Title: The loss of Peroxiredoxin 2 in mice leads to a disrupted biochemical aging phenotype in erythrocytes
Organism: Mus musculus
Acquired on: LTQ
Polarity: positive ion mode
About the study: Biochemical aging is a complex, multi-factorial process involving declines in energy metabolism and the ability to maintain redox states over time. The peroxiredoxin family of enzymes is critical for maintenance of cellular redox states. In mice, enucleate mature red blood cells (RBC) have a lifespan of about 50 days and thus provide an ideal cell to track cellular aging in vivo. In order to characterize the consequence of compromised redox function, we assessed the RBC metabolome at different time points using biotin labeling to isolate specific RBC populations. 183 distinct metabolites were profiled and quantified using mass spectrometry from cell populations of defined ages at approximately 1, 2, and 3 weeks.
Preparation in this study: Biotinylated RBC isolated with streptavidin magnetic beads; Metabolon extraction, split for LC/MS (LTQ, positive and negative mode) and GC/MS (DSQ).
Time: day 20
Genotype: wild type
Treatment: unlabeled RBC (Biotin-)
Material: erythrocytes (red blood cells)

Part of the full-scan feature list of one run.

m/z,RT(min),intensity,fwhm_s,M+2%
887.3,6.21,2.6e4,2,-
754.3,6.21,2.2e4,2,-
376.1,6.21,2.0e4,9,-
840.6,6.21,1.7e4,2,-
468.5,6.21,1.3e4,4,-
500.2,6.21,1.2e4,2,-
803.5,6.22,6.7e4,3,-
772.5,6.22,4.6e4,6,-
817.7,6.22,4.5e4,6,-
892.5,6.22,4.4e4,5,-
868.5,6.22,4.2e4,6,-
326.8,6.22,3.4e4,3,-
284.1,6.22,2.9e4,4,-
884.6,6.22,1.9e4,5,-
486.2,6.22,1.9e4,2,-
485.2,6.22,1.8e4,4,-
471.9,6.22,1.7e4,5,-
857.3,6.22,1.7e4,3,-
624.3,6.22,1.7e4,2,-
609.9,6.22,1.5e4,6,-
460.4,6.22,1.4e4,4,-
425.0,6.23,3.8e4,4,-
505.5,6.23,3.0e4,9,-
848.7,6.23,2.3e4,5,-
232.1,6.23,2.2e4,10,-
504.3,6.23,2.1e4,6,-
904.6,6.23,2.0e4,4,-
609.3,6.23,2.0e4,8,-
352.3,6.23,1.6e4,5,-
570.3,6.23,1.4e4,4,-
742.5,6.23,1.3e4,6,-
469.1,6.23,1.2e4,5,-
778.7,6.23,1.2e4,3,-
146.1,6.23,1.0e4,3,-
724.3,6.23,6.1e4,5,-
361.3,6.23,3.1e4,4,-
191.1,6.23,2.9e4,11,-
510.8,6.23,2.5e4,2,-
835.6,6.23,2.5e4,4,-
406.1,6.23,2.2e4,3,-
